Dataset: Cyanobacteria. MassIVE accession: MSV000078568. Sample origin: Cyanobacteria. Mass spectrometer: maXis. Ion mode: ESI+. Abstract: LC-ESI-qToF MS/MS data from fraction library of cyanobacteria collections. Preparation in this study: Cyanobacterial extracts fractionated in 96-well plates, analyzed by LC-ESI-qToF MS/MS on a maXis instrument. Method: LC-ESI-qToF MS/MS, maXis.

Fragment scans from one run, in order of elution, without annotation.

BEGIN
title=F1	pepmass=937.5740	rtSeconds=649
522.597|100 523.596|29 226.952|29 937.580|15 614.239|14
537.224|14 613.235|13 538.232|11 659.290|9 362.931|9
200.972|8 539.229|8 623.286|8 165.094|7 228.956|7
325.065|7 354.896|7 933.545|7 524.610|7 786.717|7
133.066|6 388.862|6 226.817|6 502.929|6 524.282|6
702.848|6 179.117|6 771.512|6
END

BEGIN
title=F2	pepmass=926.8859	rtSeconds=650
494.563|100 923.014|77 495.567|53 922.002|38 226.951|27
522.588|19 924.027|18 508.586|16 496.569|15 397.309|15
593.278|14 166.136|13 924.078|13 653.303|12 412.139|11
565.247|11 624.846|11 859.533|11 651.867|11 388.849|10
393.313|10 242.931|10 437.187|10 453.949|10 367.411|10
572.316|9 304.142|9 567.949|9
END

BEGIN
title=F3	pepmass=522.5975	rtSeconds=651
522.598|100 270.315|1
END

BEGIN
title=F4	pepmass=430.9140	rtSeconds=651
226.952|100 158.967|39 429.314|26 320.866|19 311.294|16
379.801|13 361.227|12 275.166|11 145.880|10 417.270|10
294.890|10 149.025|10 196.868|10 228.954|10 363.113|9
428.291|9 277.134|8 362.927|6 252.878|6
END

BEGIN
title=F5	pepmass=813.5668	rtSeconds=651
535.270|100 813.568|92 536.268|45 534.262|37 226.950|21
270.975|9 507.265|8 362.926|7 698.872|7 342.104|7
659.615|7 537.914|7 158.968|6 226.981|6 538.269|6
252.877|6 419.921|5 795.842|5 401.932|5 534.832|5
537.268|5 332.176|5 521.258|5 543.344|5 610.744|5
553.424|5 589.343|5 735.258|5
END

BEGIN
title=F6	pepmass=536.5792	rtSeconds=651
536.577|100 129.989|16 492.541|12 265.959|10 268.309|9
533.817|9 301.181|9 270.325|8 401.928|8 455.305|8
497.307|8 534.846|8 285.296|8 264.269|8 287.868|8
534.587|8 200.865|8 451.778|8 534.537|8 305.810|7
456.322|7 493.544|7 269.112|7 226.955|7 185.884|7
494.533|7 434.893|7 533.856|7
END

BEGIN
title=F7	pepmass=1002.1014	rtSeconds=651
522.596|100 523.598|41 226.953|18 494.564|12 524.609|11
484.866|7 865.819|6 337.855|6 522.499|6 449.355|6
456.838|6 517.141|6 524.653|6 666.791|6 362.972|6
388.851|5 731.787|5 868.738|5 936.716|5 560.908|5
932.779|5 521.985|5 524.824|5 257.218|5 465.208|5
661.815|5 713.889|5 734.854|5
END

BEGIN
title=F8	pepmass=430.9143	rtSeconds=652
226.951|100 429.311|20 158.961|19 311.289|12 362.935|11
121.036|10 294.941|9 428.233|9 228.962|8 133.082|8
258.106|8 283.156|7 385.192|7 250.890|7 227.956|7
387.187|7 252.881|7 149.025|6 127.152|6 320.865|6
370.879|6 387.148|6 107.008|6 375.196|6 429.167|6
371.232|5
END

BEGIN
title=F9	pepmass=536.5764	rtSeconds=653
536.577|100 522.540|13 282.311|11 284.292|11 453.771|10
520.599|10 534.577|9 226.951|9 533.286|8 533.323|8
449.334|8 158.973|8 184.884|7 449.216|7 534.356|7
320.865|7 328.814|7 492.548|7 321.879|6 340.356|6
533.833|6 493.545|6 533.365|6 129.989|6 283.324|6
371.174|6 534.320|6 262.870|6
END

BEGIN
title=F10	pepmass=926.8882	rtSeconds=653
494.565|100 495.571|35 923.010|33 226.951|17 922.015|15
496.573|14 158.971|9 924.021|9 508.585|8 216.922|8
565.235|8 522.590|7 523.594|7 653.288|7 885.543|7
764.810|6 420.875|5 677.966|5 270.315|5 477.257|5
379.921|5 320.863|5 443.313|5 492.552|5 660.779|5
574.522|5 519.478|5 593.273|5
END

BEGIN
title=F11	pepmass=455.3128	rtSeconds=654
455.313|100 388.855|6 158.964|6 252.877|6 453.512|5
320.863|4 226.952|4 216.925|4 452.520|4 449.142|3
413.271|3 337.910|3 175.017|3 207.956|3 288.878|3
315.148|3 228.266|3 236.035|3 452.791|3 189.091|3
315.173|3 452.210|3 453.299|3 453.349|3 142.940|3
316.949|3 184.887|3 451.716|3
END

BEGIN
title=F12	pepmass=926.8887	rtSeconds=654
494.565|100 923.013|36 495.566|29 922.016|11 226.953|10
924.004|9 522.585|9 430.916|8 496.571|7 508.583|6
719.862|6 523.611|6 456.843|6 509.581|5 575.013|5
208.878|5 386.928|4 735.463|4 654.330|4 497.580|4
863.536|4 320.862|4 419.814|4 653.301|4 885.548|4
342.948|4 790.987|4 924.076|4
END

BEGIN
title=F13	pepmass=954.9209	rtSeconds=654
522.595|100 523.600|41 226.954|10 524.604|10 430.904|8
414.773|6 362.925|5 480.510|5 294.941|5 695.676|5
648.828|4 355.939|4 158.963|4 183.062|4 648.869|4
722.818|4 478.532|4 226.927|4 535.421|4 660.832|4
729.817|4 745.188|4 771.849|4 320.861|4 741.856|4
410.899|4 568.536|4 763.082|4
END

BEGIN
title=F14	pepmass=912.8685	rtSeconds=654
494.565|100 495.572|34 226.952|24 522.595|17 438.507|14
523.595|12 591.259|11 702.866|11 662.859|9 559.219|9
496.571|9 909.639|8 592.260|8 674.801|7 560.231|7
265.970|7 421.807|7 433.155|7 474.673|7 533.401|7
636.303|7 327.967|7 869.588|7 810.795|6 845.611|6
860.755|6 282.721|6 420.887|6
END

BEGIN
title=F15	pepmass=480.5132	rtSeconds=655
480.515|100 256.267|7 441.295|6 128.155|3 226.953|2
326.340|2 382.418|2 477.766|2 184.889|2 285.297|2
98.984|2 372.694|2 417.766|2 171.010|2 278.185|2
297.298|2 371.162|2 478.780|2 380.989|2 444.101|2
248.133|2 291.775|2 361.866|2 389.870|2 460.310|2
189.064|2 363.932|2 326.984|2
END

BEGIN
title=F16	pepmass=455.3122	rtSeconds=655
455.314|100 252.876|16 315.176|16 452.518|12 453.249|12
320.873|11 414.291|10 228.264|10 338.371|9 453.279|9
413.259|9 291.109|9 453.526|8 184.887|8 158.956|8
452.859|8 253.881|7 216.920|7
END

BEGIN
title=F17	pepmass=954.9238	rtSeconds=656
522.596|100 523.598|45 524.604|10 226.958|9 480.511|7
495.563|5 494.570|5 438.499|5 364.943|4 691.462|4
521.790|4 301.171|4 455.311|4 414.769|4 497.232|3
352.801|3 682.516|3 538.566|3 787.831|3 906.771|3
363.921|3 660.848|3 770.826|3 882.862|3 884.270|3
891.772|3 592.817|3 277.963|3
END

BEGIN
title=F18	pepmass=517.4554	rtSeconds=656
517.460|100 477.330|33 226.952|28 515.364|23 441.292|23
270.320|19 243.942|19 312.022|19 449.292|19 216.924|18
508.317|18 242.928|17 347.159|17 200.952|17 188.102|17
449.060|17 466.316|16 226.250|15 355.838|15 385.266|15
173.161|15 469.325|15 515.522|15 184.900|14 258.167|14
480.510|14 311.920|14 435.200|13
END

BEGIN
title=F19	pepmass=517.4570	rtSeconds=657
517.457|100 515.356|34 226.950|26 216.927|20 515.528|20
499.457|19 405.828|18 485.260|17 311.920|16 270.305|15
322.937|15 315.141|15 485.295|15 158.964|14 513.415|14
176.942|14 198.873|14 310.221|13 316.078|13 388.841|12
END

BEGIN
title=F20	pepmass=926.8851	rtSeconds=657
494.565|100 495.567|41 923.020|24 226.953|15 922.017|11
496.568|10 509.579|9 362.923|8 158.961|7 269.863|7
924.013|7 243.941|6 107.967|6 388.851|5 624.842|5
285.075|5 358.135|5 494.289|5 496.524|5 155.989|5
922.124|5 415.499|5 449.262|4 228.965|4 237.110|4
653.291|4 129.982|4 593.279|4
END

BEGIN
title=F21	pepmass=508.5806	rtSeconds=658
508.582|100 437.230|3 441.294|3 226.955|2 371.163|2
505.408|2 506.781|2 506.560|2 506.426|2 384.376|2
414.785|2 214.120|2 290.141|2 505.332|2 333.294|2
423.193|2 439.157|2 505.512|2 421.872|2 506.917|1
242.286|1 209.111|1 362.917|1 375.882|1 467.485|1
475.298|1 320.859|1 374.878|1
END

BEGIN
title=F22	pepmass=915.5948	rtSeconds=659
494.568|100 495.568|74 226.951|60 592.256|35 362.932|34
915.597|27 496.573|27 262.909|22 441.301|22 591.258|19
522.593|17 523.597|15 525.629|15 701.589|15 498.897|14
593.246|14 779.276|14 578.857|14 158.970|13 459.264|13
579.283|13 592.797|13 450.186|12 480.557|12 493.122|12
633.313|12 645.102|12 912.088|12
END

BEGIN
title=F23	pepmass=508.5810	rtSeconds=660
508.581|100 441.298|10 506.567|3 226.954|3 242.282|2
306.892|2 437.220|2 505.519|2 125.061|2 184.895|2
479.142|2 282.792|2 300.888|2 505.322|2 506.702|2
188.102|2 261.813|2 437.333|2 210.114|1 240.271|1
253.900|1 302.872|1 372.960|1 459.219|1 209.246|1
300.974|1 371.165|1 213.000|1
END

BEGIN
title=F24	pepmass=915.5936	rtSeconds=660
494.566|100 226.950|35 915.598|35 591.255|31 495.569|31
522.602|15 638.324|14 441.297|12 549.250|12 771.838|12
592.263|11 216.975|11 228.950|10 216.918|10 571.873|10
469.925|9 913.111|9 362.929|9 775.891|9 593.270|9
913.709|9 402.994|9 545.880|9 579.293|9 480.554|8
531.226|8 590.269|8 758.658|8
END

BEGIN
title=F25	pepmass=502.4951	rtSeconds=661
502.497|100 226.953|11 500.516|4 437.237|4 388.851|3
262.258|3 129.985|3 252.877|2 158.962|2 320.864|2
500.353|2 160.975|2 184.888|2 226.275|2 456.833|2
403.246|2 458.942|2 496.591|2 432.920|2 158.983|2
197.979|2 428.834|2 228.959|1 363.895|1 406.911|1
437.192|1 459.216|1 186.900|1
END

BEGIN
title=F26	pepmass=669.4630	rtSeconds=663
669.466|100 226.950|32 430.918|24 362.926|13 158.963|12
566.886|11 667.402|11 667.572|10 530.716|9 666.441|9
667.798|9 294.945|8 661.339|7 265.958|7 667.222|7
264.117|7 311.294|7 401.932|7 666.538|7 228.965|7
415.203|7 581.374|6 503.906|6 667.471|6 47.947|6
189.111|6 396.330|6 398.818|6
END

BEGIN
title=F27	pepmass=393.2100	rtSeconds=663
393.207|100 226.950|9 158.963|8 354.806|8 351.276|7
352.803|7 391.148|7 149.024|7 391.196|6 350.812|5
END

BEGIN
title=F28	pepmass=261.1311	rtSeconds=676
261.130|100 259.281|12 259.108|11 181.088|6 215.146|5
188.982|4 136.858|4
END

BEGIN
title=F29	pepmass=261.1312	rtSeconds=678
261.132|100 111.127|6 259.144|5 191.078|5 259.277|5
120.075|4 259.019|4 201.049|4 259.096|3
END

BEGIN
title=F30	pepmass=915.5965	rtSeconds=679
494.565|100 915.599|85 591.256|59 592.262|36 226.951|33
495.565|28 637.310|24 522.598|24 559.221|23 638.305|21
363.929|20 869.533|18 498.907|18 779.101|18 913.551|17
294.947|17 566.882|16 531.236|15 577.271|15 362.926|13
503.242|13 524.610|12 523.603|12 362.996|11 547.281|11
563.301|11 891.762|11 911.576|11
END

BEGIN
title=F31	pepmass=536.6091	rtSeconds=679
536.606|100 494.536|21 226.949|14 492.547|14 294.795|13
197.979|12 265.962|12 441.288|12 321.865|11 493.562|11
496.425|11 263.074|10 144.073|10 283.328|10 405.832|10
470.333|10 511.859|10 534.644|10 318.788|9 282.303|9
408.793|9 439.196|9 268.939|9 270.318|9 534.842|9
534.560|9 250.260|9 453.788|8
END

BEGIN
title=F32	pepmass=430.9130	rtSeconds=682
226.953|100 158.964|22 428.241|11 429.321|9 366.138|8
287.149|7 90.975|7 156.086|7 363.329|7 415.249|7
397.234|7 311.296|6 428.323|6 162.009|6 387.175|6
428.129|6 294.945|6 360.232|6 325.345|5 149.021|5
429.153|5 160.972|5 429.237|5 159.969|5 220.114|5
428.286|4 184.890|4
END

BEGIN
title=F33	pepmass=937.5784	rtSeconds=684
537.224|100 937.574|71 226.951|57 522.595|51 613.239|45
659.282|40 538.237|30 294.939|26 614.243|26 702.854|23
494.568|20 660.276|20 582.872|19 523.596|18 539.231|16
634.872|16 158.963|14 362.919|13 905.327|12 538.091|11
90.979|11 629.542|11 147.098|11 241.983|11 451.344|11
227.963|10 770.854|10 883.838|10
END

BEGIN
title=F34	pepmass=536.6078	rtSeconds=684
536.608|100 492.548|13 284.295|11 534.588|11 318.798|9
467.159|8 219.070|8 401.940|8 503.321|8 442.295|7
482.519|7 469.329|7 226.945|7 534.489|7 391.133|7
520.581|7 184.887|7 268.293|7 533.510|7 534.447|7
242.249|6 472.331|6 533.295|6 533.351|6 472.780|6
493.537|6 495.539|6 534.327|6
END

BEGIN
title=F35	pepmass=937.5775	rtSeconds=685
537.227|100 226.949|63 538.230|62 937.579|54 613.242|46
522.594|36 659.284|35 494.564|28 495.567|22 362.923|18
523.600|13 660.306|13 525.301|12 227.951|12 430.910|12
416.347|11 164.111|11 523.692|11 251.211|10 283.277|10
329.237|10 362.893|10 498.908|9 508.586|9 523.496|9
524.587|9 793.771|9 826.895|9
END

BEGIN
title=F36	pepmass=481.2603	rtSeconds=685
481.264|100 441.298|19 190.899|13 433.462|13 213.116|12
349.004|11 366.237|11 478.231|11 297.243|10 478.286|10
107.084|10 184.889|9 442.299|9 465.422|9 371.155|8
284.296|8 462.503|8 271.153|8 240.271|8 256.293|8
346.173|8 479.265|7
END

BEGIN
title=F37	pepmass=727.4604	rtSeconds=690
727.457|100 685.434|31 686.444|19 252.873|17 592.799|16
591.867|15 226.952|14 320.861|14 522.599|13 725.582|11
184.884|11 238.119|11 263.121|11 698.982|11 541.508|11
368.350|10 725.514|10 453.881|10 657.383|10 512.503|10
524.841|10 526.958|10 723.562|10 301.167|10 306.893|10
401.274|10 260.231|9 357.154|9
END

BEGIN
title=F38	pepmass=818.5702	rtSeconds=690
536.275|100 814.567|94 815.571|74 535.268|43 815.514|40
226.950|28 537.274|24 816.581|20 816.527|17 818.570|17
522.593|15 346.006|15 498.900|14 534.249|14 508.276|13
536.398|12 430.919|11 670.342|11 538.266|11 539.292|11
247.121|10 437.474|10 523.585|10 229.067|9 257.037|9
441.329|9 816.029|9 495.584|9
END

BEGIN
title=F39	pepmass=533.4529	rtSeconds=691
533.453|100 226.952|50 284.302|14 531.381|13 158.958|12
531.537|12 129.987|12 531.333|11 527.182|9 531.693|9
397.039|9 530.302|9 294.940|8 453.766|8 329.089|8
398.353|7 531.312|7 261.111|7 415.804|7 227.948|6
353.357|6 243.120|6 303.132|6 394.806|6 184.889|6
319.786|6 417.266|6 475.389|6
END

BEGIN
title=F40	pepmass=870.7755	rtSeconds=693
226.952|100 430.919|25 362.926|24 158.966|24 702.858|21
498.891|17 593.272|16 594.268|14 702.623|13 329.241|12
867.546|12 701.399|11 868.087|10 257.075|10 768.375|10
392.876|9 514.207|9 566.890|9 591.263|9 765.818|9
817.776|9 869.102|9 431.918|9 441.308|9 802.391|9
352.833|9 379.925|9 227.958|8
END

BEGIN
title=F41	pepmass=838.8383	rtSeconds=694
226.952|100 566.888|33 702.873|18 362.934|18 430.914|18
770.846|15 469.929|11 158.961|11 294.939|10 836.561|10
321.340|9 557.259|9 323.875|8 328.317|8 836.649|8
310.919|8 402.950|8 498.898|8 836.440|8 533.061|7
704.860|7 634.875|7 311.007|7 331.049|7 411.153|7
522.601|7 605.894|7 243.167|7
END

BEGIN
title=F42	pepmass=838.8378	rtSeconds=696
226.950|100 362.926|35 702.865|26 566.890|19 430.916|17
634.885|15 498.903|13 494.568|13 835.568|12 568.890|12
770.849|11 158.967|10 541.239|10 178.835|9 432.932|9
227.960|9 427.294|8 460.900|8 838.843|8 410.282|8
639.403|8 835.416|8 558.888|8 292.969|8 573.521|8
617.358|8 325.054|7 425.141|7
END

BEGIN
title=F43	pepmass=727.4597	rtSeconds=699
685.435|100 686.438|63 687.442|17 727.462|9 688.449|2
430.915|1 685.557|1 725.440|1 362.925|1 675.018|1
685.622|1 686.618|1 283.106|1 447.888|1 592.829|1
198.980|1 589.125|1 686.560|1 354.892|1 625.101|1
422.875|1
END

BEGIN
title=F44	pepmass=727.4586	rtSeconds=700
685.435|100 686.438|42 687.439|12 727.460|2 688.445|2
END

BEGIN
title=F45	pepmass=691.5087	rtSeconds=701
687.443|100 688.445|81 691.509|32 689.444|23 495.271|16
663.459|16 226.950|14 272.196|13 496.275|11 664.467|11
385.262|11 551.325|11 145.961|11 158.965|11 200.952|10
418.824|10 146.115|9 362.182|9 418.918|9 565.394|9
285.815|9 688.644|9 416.420|9 488.782|9 556.852|9
673.886|9 631.651|8 154.061|8
END

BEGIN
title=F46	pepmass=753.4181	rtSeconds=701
685.431|100 686.437|48 226.951|15 753.422|15 687.438|12
688.477|9 552.343|8 243.943|8 711.389|8 691.928|8
94.063|7 277.270|7 499.896|7 312.300|7 498.897|7
412.332|6 524.402|6 301.205|6 373.205|6 495.866|6
614.014|6 260.947|6 535.775|6 158.966|6 283.026|6
685.540|6 447.913|6 482.913|6
END

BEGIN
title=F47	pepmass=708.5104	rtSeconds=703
708.513|100 663.454|76 664.457|43 495.267|34 551.330|16
496.270|11 439.203|10 607.391|8 665.460|8 552.332|6
608.391|4 440.209|3 666.457|2 497.269|2 383.139|2
553.335|2 609.397|1
END

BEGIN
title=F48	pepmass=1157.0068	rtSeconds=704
494.567|100 495.568|42 226.945|11 498.896|11 1157.010|9
362.926|7 770.849|7 860.312|6 685.434|6 495.317|6
498.231|6 412.842|6 430.915|6 452.665|6 491.423|5
439.859|5 396.033|5 694.806|5 831.900|5 879.359|5
158.961|5 854.805|5 1129.283|5 687.465|5 247.056|4
493.414|4 552.507|4 701.426|4
END

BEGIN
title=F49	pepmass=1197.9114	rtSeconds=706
535.468|100 536.470|37 537.465|25 532.467|9 562.351|8
430.777|8 533.473|8 685.451|7 823.254|6 1156.945|6
492.185|6 935.760|6 1044.396|6 486.164|6 657.424|6
687.511|6 1032.761|6 325.058|6 397.238|6 786.767|6
358.082|5 481.903|5 472.915|5 479.311|5 713.522|5
1197.906|5 588.541|5 598.033|5
END

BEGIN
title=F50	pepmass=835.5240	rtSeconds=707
173.079|100 226.951|96 566.890|34 634.879|21 702.871|16
362.931|15 770.866|15 294.938|13 174.083|13 430.914|12
135.062|11 772.551|10 771.479|10 162.125|10 413.279|9
507.783|9 175.124|9 300.881|9 158.961|8 520.931|8
565.007|8 833.654|8 275.130|8 417.990|8 566.332|8
547.275|8 666.820|8 755.640|8
END

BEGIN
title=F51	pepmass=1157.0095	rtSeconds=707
494.567|100 495.570|45 226.950|14 1157.005|12 496.568|11
158.963|10 275.159|8 430.905|8 474.934|8 216.945|7
329.165|7 1139.095|7 447.905|7 524.859|7 634.873|7
702.992|7 359.870|6 1064.268|6 1123.738|6 767.812|6
833.082|6 1033.171|6 369.022|6 685.433|6 427.878|6
495.452|6 228.953|5 265.964|5
END
